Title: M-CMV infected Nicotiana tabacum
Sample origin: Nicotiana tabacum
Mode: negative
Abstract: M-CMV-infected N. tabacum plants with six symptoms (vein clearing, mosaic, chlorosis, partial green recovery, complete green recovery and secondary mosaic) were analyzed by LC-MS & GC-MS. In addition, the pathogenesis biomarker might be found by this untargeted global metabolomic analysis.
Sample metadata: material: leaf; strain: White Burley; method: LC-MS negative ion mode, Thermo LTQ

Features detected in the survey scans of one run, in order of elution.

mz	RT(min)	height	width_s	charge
230.1	5.03	1.2e3	20	-
491.3	5.03	1.1e3	6	-
210.1	5.03	9.3e2	47	-
552.9	5.03	9.2e2	9	-
362.5	5.03	7.2e2	6	-
492.4	5.03	6.9e2	5	-
221.1	5.04	4.5e3	2	-
474.7	5.04	4.1e3	4	-
449.3	5.04	3.8e3	2	-
707.4	5.04	3.2e3	3	-
235.2	5.04	3.0e3	2	-
239.1	5.04	2.9e3	4	-
696.9	5.04	1.9e3	6	-
469.3	5.04	1.6e3	2	-
376.4	5.04	1.1e3	3	-
417.1	5.04	1.1e3	8	-
402.1	5.04	9.5e2	5	-
220.3	5.04	8.6e2	9	-
382.3	5.04	7.3e2	7	-
528.7	5.04	7.2e2	3	-
305.3	5.05	3.3e3	2	-
310.4	5.05	3.0e3	3	-
937.5	5.05	1.9e3	2	-
559.2	5.05	8.9e2	3	-
357.7	5.05	8.9e2	9	-
695.0	5.05	8.7e2	3	-
497.3	5.05	7.8e2	16	-
403.2	5.06	1.4e3	3	-
651.5	5.06	1.4e3	7	-
418.5	5.06	1.4e3	14	-
336.1	5.06	1.1e3	3	-
459.6	5.06	8.2e2	5	-
300.4	5.06	7.7e2	2	-
374.0	5.06	7.3e2	10	-
888.0	5.06	6.4e2	5	-
523.3	5.07	5.1e3	3	-
424.3	5.07	3.5e3	2	1
280.3	5.07	3.1e3	3	-
264.6	5.07	2.0e3	7	-
371.4	5.07	1.5e3	6	-
440.3	5.07	1.3e3	3	-
380.2	5.07	9.2e2	3	-
389.2	5.07	8.4e2	4	-
516.6	5.07	8.0e2	4	-
519.4	5.07	8.0e2	6	-
663.4	5.07	7.8e2	4	-
419.2	5.07	7.3e2	12	-
286.4	5.07	7.2e2	9	-
416.5	5.07	7.0e2	7	-
717.1	5.07	6.7e2	5	-
435.4	5.07	6.6e2	4	-
409.3	5.08	2.1e3	2	-
686.9	5.08	9.4e2	3	-
411.3	5.08	9.2e2	5	-
483.2	5.08	5.2e3	3	-
592.8	5.08	1.3e3	6	-
408.7	5.08	1.1e3	3	-
547.4	5.08	8.7e2	8	-
672.6	5.08	8.2e2	11	-
627.6	5.08	7.7e2	5	-
684.9	5.08	7.6e2	3	-
832.0	5.08	7.5e2	6	-
628.6	5.08	6.7e2	4	-
673.5	5.08	6.6e2	7	-
414.4	5.08	6.5e2	8	-
267.2	5.09	4.3e3	2	-
257.2	5.09	2.4e3	3	-
327.3	5.09	2.4e3	17	-
697.4	5.09	2.1e3	5	-
530.9	5.09	1.7e3	2	-
212.2	5.09	1.5e3	14	-
778.7	5.09	9.4e2	3	-
434.7	5.09	9.2e2	4	-
898.0	5.09	8.7e2	7	-
635.0	5.09	6.7e2	5	-
479.3	5.09	6.7e2	3	-
396.8	5.10	2.0e3	3	-
433.4	5.10	1.8e3	4	-
350.7	5.10	1.4e3	24	-
502.3	5.10	1.2e3	6	-
481.4	5.10	1.0e3	10	-
718.8	5.10	9.4e2	5	-
944.3	5.10	9.1e2	4	-
834.0	5.10	7.1e2	3	-
591.1	5.10	6.9e2	8	-
545.3	5.11	2.5e3	3	1
440.7	5.11	1.9e3	9	-
791.6	5.11	1.5e3	4	1
514.3	5.11	1.3e3	3	-
388.9	5.11	1.2e3	4	-
408.1	5.11	1.1e3	2	-
671.5	5.11	9.3e2	12	-
410.4	5.11	9.2e2	7	-
486.5	5.11	6.5e2	4	-
641.5	5.11	6.4e2	4	-
321.2	5.12	3.4e3	2	-
335.2	5.12	2.2e3	5	-
621.2	5.12	1.3e3	6	-
484.6	5.12	1.1e3	10	-
324.4	5.12	9.0e2	10	-
439.9	5.12	8.5e2	6	-
893.5	5.12	7.5e2	2	-
568.6	5.12	7.0e2	3	-
797.9	5.12	6.8e2	4	-
584.7	5.12	6.6e2	4	-
918.8	5.12	6.5e2	3	-
322.2	5.12	2.8e3	2	-
501.3	5.12	2.2e3	4	-
394.1	5.12	1.2e3	6	-
336.4	5.12	9.3e2	4	-
340.6	5.12	9.1e2	6	-
909.3	5.12	7.9e2	6	-
725.5	5.12	7.6e2	5	-
728.6	5.12	6.3e2	4	-
372.9	5.13	2.6e3	11	-
237.2	5.13	1.7e3	3	-
377.2	5.13	1.6e3	7	-
391.0	5.13	1.2e3	3	-
543.4	5.13	9.6e2	13	-
520.6	5.13	8.9e2	3	-
685.4	5.13	6.8e2	6	-
927.6	5.13	6.8e2	3	-
821.8	5.13	6.7e2	8	-
206.3	5.14	4.7e3	2	-
524.7	5.14	2.2e3	3	-
441.2	5.14	1.3e3	3	-
942.5	5.14	9.7e2	3	-
398.4	5.14	9.2e2	6	-
378.1	5.14	9.1e2	2	-
471.2	5.14	8.5e2	13	-
500.6	5.14	7.3e2	7	-
541.2	5.14	7.0e2	4	-
218.2	5.14	6.2e2	6	-
699.1	5.15	5.5e3	2	1
619.2	5.15	1.7e3	3	-
624.5	5.15	1.5e3	2	-
462.5	5.15	1.3e3	11	-
606.8	5.15	9.2e2	5	-
498.6	5.15	8.9e2	3	-
435.1	5.15	7.7e2	6	-
897.4	5.15	7.4e2	3	-
206.1	5.15	6.7e2	7	-
288.2	5.16	4.3e3	2	-
312.5	5.16	3.2e3	9	-
342.3	5.16	1.8e3	3	-
289.1	5.16	1.8e3	2	-
788.7	5.16	1.4e3	9	-
942.8	5.16	1.0e3	9	1
900.7	5.16	8.3e2	7	-
585.5	5.16	7.5e2	3	-
847.5	5.16	7.0e2	7	-
627.4	5.16	2.6e3	2	-
443.1	5.16	2.0e3	3	-
609.3	5.16	1.1e3	9	-
413.3	5.16	1.1e3	8	-
421.2	5.16	9.7e2	6	-
535.4	5.16	8.9e2	3	-
694.6	5.16	8.1e2	7	-
457.6	5.16	7.1e2	6	-
940.6	5.17	1.7e3	3	-
965.5	5.17	1.4e3	5	-
303.3	5.17	9.8e2	11	-
300.2	5.17	8.2e2	4	-
631.5	5.17	7.6e2	3	-
555.3	5.17	7.4e2	5	-
314.4	5.18	3.4e3	9	-
671.5	5.18	8.1e2	4	-
754.7	5.18	7.8e2	3	-
613.4	5.19	1.8e3	3	1
268.4	5.19	1.7e3	1	-
773.7	5.19	1.4e3	5	1
380.6	5.19	1.3e3	4	-
899.9	5.19	1.0e3	7	-
487.5	5.19	8.6e2	8	-
521.5	5.19	8.2e2	5	-
523.8	5.19	7.3e2	4	-
593.2	5.20	5.2e3	2	1
921.4	5.20	3.3e3	2	-
922.9	5.20	1.8e3	6	-
394.1	5.20	1.3e3	5	-
689.3	5.20	1.1e3	5	-
738.9	5.20	8.2e2	5	-
317.5	5.20	4.3e3	4	-
265.2	5.20	3.2e3	3	-
324.5	5.20	2.3e3	2	-
727.6	5.20	2.1e3	1	-
351.2	5.20	1.9e3	6	-
499.0	5.20	1.5e3	13	-
715.5	5.20	1.1e3	9	-
719.5	5.20	1.0e3	5	-
438.9	5.20	9.5e2	4	-
414.0	5.21	5.2e3	2	-
455.8	5.21	4.4e3	3	-
343.3	5.21	3.8e3	3	-
383.3	5.21	3.7e3	2	-
290.3	5.21	2.8e3	3	-
489.4	5.21	1.8e3	3	-
820.7	5.21	1.8e3	4	-
416.3	5.21	1.7e3	6	-
581.5	5.21	1.6e3	3	1
453.3	5.21	1.4e3	5	-
697.4	5.21	1.4e3	4	-
363.1	5.21	1.1e3	4	-
911.8	5.21	9.5e2	3	-
467.0	5.21	8.7e2	4	-
612.8	5.21	8.5e2	3	-
441.7	5.21	7.8e2	3	-
663.7	5.21	7.6e2	6	-
710.7	5.21	6.5e2	4	-
451.3	5.22	1.9e3	3	-
175.1	5.22	1.8e3	23	-
387.3	5.22	1.6e3	2	-
695.6	5.22	1.3e3	11	-
460.5	5.22	1.3e3	9	-
757.1	5.22	1.2e3	2	-
431.2	5.22	1.1e3	3	-
838.5	5.22	9.4e2	16	-
797.6	5.22	9.4e2	2	-
512.8	5.22	8.5e2	3	-
111.2	5.23	4.3e3	7	-
629.4	5.23	2.5e3	2	-
671.1	5.23	2.4e3	3	-
898.4	5.23	1.7e3	3	-
630.5	5.23	1.7e3	2	-
483.5	5.23	1.3e3	9	-
286.5	5.23	1.0e3	4	-
681.6	5.23	8.9e2	8	-
577.5	5.23	8.4e2	6	-
860.4	5.23	6.8e2	3	-
341.4	5.24	3.1e3	3	-
369.4	5.24	2.3e3	2	-
787.6	5.24	2.0e3	12	-
899.2	5.24	1.8e3	7	1
651.0	5.24	1.4e3	3	-
391.4	5.24	1.3e3	9	-
921.9	5.24	1.1e3	4	-
709.6	5.24	1.1e3	4	-
259.3	5.24	9.1e2	6	-
407.8	5.24	8.1e2	9	-
769.6	5.24	7.1e2	7	-
644.8	5.24	6.3e2	6	-
657.2	5.24	1.7e3	2	-
779.6	5.24	1.5e3	4	-
220.3	5.24	1.3e3	8	-
595.4	5.24	1.1e3	3	-
411.5	5.24	8.9e2	8	-
880.4	5.24	8.6e2	3	-
202.2	5.24	8.5e2	4	-
725.2	5.24	8.2e2	4	-
538.4	5.24	7.1e2	5	-
700.1	5.25	4.0e3	2	1
394.9	5.25	2.0e3	4	-
427.6	5.25	1.9e3	4	-
551.2	5.25	1.7e3	2	-
668.5	5.25	1.6e3	12	-
651.5	5.25	1.4e3	6	-
698.7	5.25	1.3e3	5	-
631.4	5.25	1.1e3	4	-
834.3	5.25	1.1e3	2	-
477.4	5.25	9.0e2	5	-
527.3	5.25	8.8e2	4	-
509.2	5.25	8.6e2	8	-
878.5	5.25	8.5e2	2	-
810.9	5.25	7.2e2	4	-
450.6	5.25	6.7e2	4	-
465.4	5.26	1.7e3	6	-
374.2	5.26	9.6e2	11	-
359.3	5.27	4.5e3	3	-
529.4	5.27	3.6e3	2	1
337.4	5.27	2.1e3	5	-
393.8	5.27	1.9e3	5	-
675.2	5.27	1.6e3	4	-
358.0	5.27	1.3e3	9	-
421.1	5.27	1.2e3	4	-
208.2	5.27	8.6e2	10	-
625.0	5.27	3.4e3	3	-
428.6	5.27	2.9e3	5	-
393.1	5.27	2.4e3	12	-
562.9	5.27	2.3e3	4	-
120.1	5.27	1.7e3	17	-
674.8	5.27	1.6e3	6	-
557.5	5.27	1.1e3	2	-
444.5	5.27	1.0e3	3	-
910.1	5.27	9.3e2	2	-
275.3	5.27	8.4e2	2	-
923.0	5.28	2.9e3	5	-
383.1	5.28	2.7e3	2	1
340.1	5.28	2.1e3	2	-
898.9	5.28	1.9e3	3	-
310.4	5.28	1.2e3	7	-
363.2	5.28	1.1e3	5	-
86.1	5.28	1.1e3	4	-
464.2	5.28	8.8e2	5	-
797.7	5.28	8.3e2	3	-
593.2	5.29	4.9e3	2	-
371.2	5.29	1.7e3	7	-
837.4	5.29	1.2e3	15	-
652.7	5.29	9.6e2	3	-
610.4	5.30	3.2e3	3	1
929.5	5.30	2.5e3	2	-
631.8	5.30	1.9e3	3	-
287.3	5.30	1.9e3	4	-
613.5	5.30	1.8e3	3	-
779.4	5.30	1.5e3	2	-
656.5	5.30	1.5e3	2	-
506.4	5.30	1.3e3	4	-
821.8	5.30	1.1e3	4	-
485.4	5.30	1.1e3	8	-
451.6	5.30	1.1e3	6	-
743.5	5.30	1.0e3	3	-
755.5	5.30	8.0e2	6	-
479.5	5.30	7.1e2	6	-
728.8	5.30	6.8e2	4	-
349.3	5.30	5.0e3	2	-
711.5	5.30	3.8e3	2	-
381.1	5.30	3.6e3	3	1
628.9	5.30	3.2e3	2	-
373.3	5.30	3.2e3	5	-
612.6	5.30	2.1e3	2	-
725.6	5.30	2.0e3	3	1
182.2	5.30	1.6e3	2	-
620.8	5.30	1.4e3	4	-
351.5	5.30	1.4e3	3	-
742.8	5.30	1.3e3	5	-
650.9	5.30	1.0e3	4	-
524.3	5.30	8.9e2	4	-
984.5	5.30	7.8e2	6	-
608.8	5.30	7.6e2	5	-
890.6	5.30	7.1e2	4	-
355.2	5.31	5.3e3	2	-
551.2	5.31	4.0e3	2	1
698.0	5.31	3.0e3	2	-
398.4	5.31	2.7e3	3	-
399.3	5.31	2.5e3	8	-
671.4	5.31	2.2e3	3	-
86.3	5.31	2.0e3	2	-
741.8	5.31	1.6e3	4	-
368.5	5.31	1.5e3	6	-
731.4	5.31	1.1e3	4	-
598.5	5.31	1.0e3	6	-
237.3	5.32	2.8e3	4	-
375.2	5.32	2.4e3	6	-
371.6	5.32	1.9e3	5	-
525.6	5.32	1.7e3	2	-
439.5	5.32	1.6e3	7	-
680.9	5.32	1.5e3	5	-
460.9	5.32	1.3e3	3	-
947.8	5.32	1.2e3	2	-
932.2	5.32	1.0e3	3	-
574.4	5.32	9.4e2	4	-
475.4	5.33	3.5e3	3	-
400.4	5.33	3.1e3	12	-
169.2	5.33	2.6e3	4	-
449.4	5.33	2.5e3	2	-
899.1	5.33	2.5e3	2	-
274.3	5.33	2.3e3	3	-
873.8	5.33	2.3e3	5	-
170.2	5.33	2.1e3	4	-
774.3	5.33	2.0e3	5	-
373.8	5.33	1.7e3	4	-
889.5	5.33	1.7e3	6	-
571.3	5.33	1.6e3	3	-
389.4	5.33	1.6e3	6	-
585.6	5.33	1.5e3	7	-
410.4	5.33	1.5e3	2	-
685.7	5.33	1.2e3	4	-
983.4	5.33	8.6e2	4	-
306.5	5.34	3.3e3	3	-
399.6	5.34	3.0e3	3	-
305.3	5.34	2.9e3	4	-
356.6	5.34	2.1e3	4	-
858.2	5.34	1.9e3	12	-
384.5	5.34	1.9e3	5	-
370.3	5.34	1.8e3	2	-
587.4	5.34	1.6e3	4	-
380.4	5.34	1.5e3	6	-
672.5	5.34	1.5e3	7	-
379.4	5.34	1.5e3	5	-
275.0	5.34	1.2e3	3	-
140.1	5.34	1.1e3	6	-
748.1	5.34	8.6e2	2	-
702.8	5.34	6.5e2	3	-
415.1	5.34	3.3e3	13	-
899.8	5.34	2.6e3	4	-
407.8	5.34	2.4e3	4	-
773.3	5.34	1.8e3	5	-
261.2	5.34	1.6e3	2	-
376.2	5.34	1.6e3	7	-
929.0	5.34	1.5e3	5	-
487.4	5.34	1.2e3	4	-
419.4	5.34	1.0e3	5	-
354.5	5.35	3.3e3	5	-
541.5	5.35	2.8e3	5	1
473.5	5.35	1.3e3	10	-
599.5	5.35	1.2e3	6	-
539.7	5.36	2.7e3	3	-
503.4	5.36	2.4e3	4	-
207.2	5.36	2.2e3	2	-
675.6	5.36	1.7e3	3	-
540.6	5.36	1.7e3	4	-
